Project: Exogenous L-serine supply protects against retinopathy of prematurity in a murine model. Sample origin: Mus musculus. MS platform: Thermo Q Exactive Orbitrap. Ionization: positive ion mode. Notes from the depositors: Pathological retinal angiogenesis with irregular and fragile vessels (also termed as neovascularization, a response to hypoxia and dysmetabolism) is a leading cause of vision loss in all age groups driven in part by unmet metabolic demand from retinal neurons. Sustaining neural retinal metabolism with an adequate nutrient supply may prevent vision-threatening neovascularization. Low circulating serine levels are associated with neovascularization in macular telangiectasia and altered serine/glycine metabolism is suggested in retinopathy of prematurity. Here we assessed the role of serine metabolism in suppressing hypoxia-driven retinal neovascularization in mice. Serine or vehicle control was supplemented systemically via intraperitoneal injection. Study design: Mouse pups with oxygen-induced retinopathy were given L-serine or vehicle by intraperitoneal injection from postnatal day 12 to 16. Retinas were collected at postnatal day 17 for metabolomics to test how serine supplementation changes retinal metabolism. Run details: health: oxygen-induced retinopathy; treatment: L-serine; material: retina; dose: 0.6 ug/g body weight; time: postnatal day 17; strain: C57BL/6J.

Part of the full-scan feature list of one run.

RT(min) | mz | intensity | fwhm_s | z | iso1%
2.78 | 663.4520 | 1.3e5 | 15 | 1 | 49
2.78 | 352.3563 | 1.1e5 | 11 | 1 | 28
2.78 | 858.5980 | 1.1e5 | 14 | 1 | 70
2.78 | 371.1001 | 8.9e4 | 13 | - | -
2.78 | 658.5392 | 6.8e4 | 16 | 1 | 44
2.78 | 634.5392 | 6.5e4 | 17 | - | -
2.78 | 882.5991 | 5.6e4 | 13 | 1 | 41
2.78 | 812.5201 | 5.4e4 | 14 | 1 | 65
2.78 | 820.5830 | 5.1e4 | 11 | 1 | 59
2.78 | 554.1751 | 4.9e4 | 11 | - | -
2.78 | 628.1932 | 4.7e4 | 8 | - | -
2.78 | 439.1319 | 3.8e4 | 17 | - | -
2.78 | 267.0159 | 3.3e4 | 8 | - | -
2.78 | 790.5726 | 2.9e4 | 13 | - | -
2.78 | 863.6324 | 2.8e4 | 10 | - | -
2.78 | 776.2301 | 2.7e4 | 7 | - | -
2.78 | 806.1439 | 2.7e4 | 8 | - | -
2.78 | 167.0923 | 2.5e4 | 10 | - | -
2.80 | 780.5525 | 3.1e5 | 16 | 1 | 54
2.80 | 704.5210 | 2.9e5 | 18 | - | -
2.80 | 804.5517 | 2.7e5 | 14 | 1 | 43
2.80 | 678.5054 | 2.7e5 | 18 | 1 | 41
2.80 | 756.5522 | 2.7e5 | 20 | 1 | 43
2.80 | 324.3250 | 2.4e5 | 13 | 1 | 23
2.80 | 754.5365 | 1.9e5 | 14 | 1 | 49
2.80 | 429.0394 | 1.8e5 | 15 | - | -
2.80 | 344.0748 | 1.4e5 | 18 | - | -
2.80 | 790.5363 | 1.3e5 | 20 | - | -
2.80 | 365.1198 | 1.2e5 | 10 | - | -
2.80 | 388.0184 | 1.1e5 | 10 | - | -
2.80 | 728.5208 | 1.0e5 | 14 | 1 | 49
2.80 | 371.3144 | 9.7e4 | 88 | 1 | 31
2.80 | 792.5875 | 9.0e4 | 17 | 1 | 39
2.80 | 346.0704 | 8.1e4 | 15 | - | -
2.80 | 680.4788 | 7.5e4 | 13 | 1 | 43
2.80 | 766.5727 | 7.2e4 | 17 | 1 | 50
2.80 | 316.0437 | 6.3e4 | 12 | - | -
2.80 | 346.2729 | 5.9e4 | 10 | - | -
2.80 | 206.1026 | 5.5e4 | 18 | - | -
2.80 | 78.3602 | 4.5e4 | 5 | - | -
2.80 | 828.5504 | 4.4e4 | 11 | 1 | 56
2.80 | 420.3308 | 4.4e4 | 25 | - | -
2.80 | 423.0549 | 3.9e4 | 12 | - | -
2.80 | 806.9811 | 3.8e4 | 14 | - | -
2.80 | 864.5511 | 3.8e4 | 16 | - | -
2.80 | 814.5356 | 3.6e4 | 14 | - | -
2.80 | 151.0975 | 2.9e4 | 12 | - | -
2.83 | 435.2941 | 2.0e5 | 14 | - | -
2.83 | 317.1948 | 1.4e5 | 14 | - | -
2.83 | 263.9802 | 1.3e5 | 12 | - | -
2.83 | 267.2098 | 1.2e5 | 15 | - | -
2.83 | 336.3249 | 5.4e4 | 14 | - | -
2.83 | 269.2254 | 5.3e4 | 14 | - | -
2.83 | 352.3198 | 3.7e4 | 8 | - | -
2.83 | 452.4951 | 3.3e4 | 8 | - | -
2.86 | 223.9490 | 2.1e5 | 12 | - | -
2.86 | 307.1893 | 1.6e5 | 10 | - | -
2.86 | 383.0237 | 7.5e4 | 14 | - | -
2.86 | 382.9788 | 7.1e4 | 8 | - | -
2.86 | 265.9785 | 6.1e4 | 15 | - | -
2.86 | 325.0885 | 5.4e4 | 8 | - | -
2.86 | 160.0245 | 5.4e4 | 9 | - | -
2.86 | 282.2782 | 5.1e4 | 12 | - | -
2.86 | 385.0191 | 4.2e4 | 8 | - | -
2.86 | 862.6294 | 4.1e4 | 18 | - | -
2.86 | 328.3199 | 4.0e4 | 12 | - | -
2.86 | 721.5559 | 2.8e4 | 13 | - | -
2.89 | 785.5868 | 2.6e5 | 34 | - | -
2.89 | 294.2054 | 2.4e5 | 10 | - | -
2.89 | 421.3160 | 2.3e5 | 10 | 1 | 31
2.89 | 344.9458 | 1.7e5 | 10 | - | -
2.89 | 192.1741 | 1.3e5 | 19 | - | -
2.89 | 705.5240 | 1.2e5 | 17 | - | -
2.89 | 329.2463 | 1.2e5 | 10 | - | -
2.89 | 225.9473 | 1.2e5 | 9 | - | -
2.89 | 355.0380 | 1.2e5 | 9 | - | -
2.89 | 292.1025 | 1.1e5 | 10 | - | -
2.89 | 449.3472 | 8.1e4 | 12 | - | -
2.89 | 372.2885 | 8.0e4 | 12 | - | -
2.89 | 327.2308 | 7.9e4 | 12 | - | -
2.89 | 297.0814 | 7.6e4 | 15 | - | -
2.89 | 299.2570 | 7.5e4 | 10 | - | -
2.89 | 306.9104 | 6.7e4 | 9 | - | -
2.89 | 149.0579 | 6.0e4 | 10 | - | -
2.89 | 281.0260 | 5.3e4 | 7 | - | -
2.89 | 357.0359 | 5.1e4 | 7 | - | -
2.89 | 305.2464 | 4.1e4 | 10 | - | -
2.89 | 744.5881 | 3.7e4 | 10 | - | -
2.89 | 364.2681 | 2.7e4 | 49 | - | -
2.92 | 585.1077 | 2.8e5 | 9 | - | -
2.92 | 221.1166 | 2.6e5 | 10 | - | -
2.92 | 204.0869 | 2.0e5 | 18 | - | -
2.92 | 223.0629 | 2.0e5 | 12 | - | -
2.92 | 748.5256 | 1.8e5 | 51 | 1 | 43
2.92 | 331.0010 | 1.6e5 | 7 | - | -
2.92 | 587.1051 | 1.4e5 | 9 | - | -
2.92 | 409.2796 | 1.2e5 | 10 | - | -
2.92 | 338.9612 | 1.1e5 | 9 | - | -
2.92 | 124.9997 | 1.1e5 | 55 | - | -
2.92 | 279.1582 | 1.0e5 | 14 | - | -
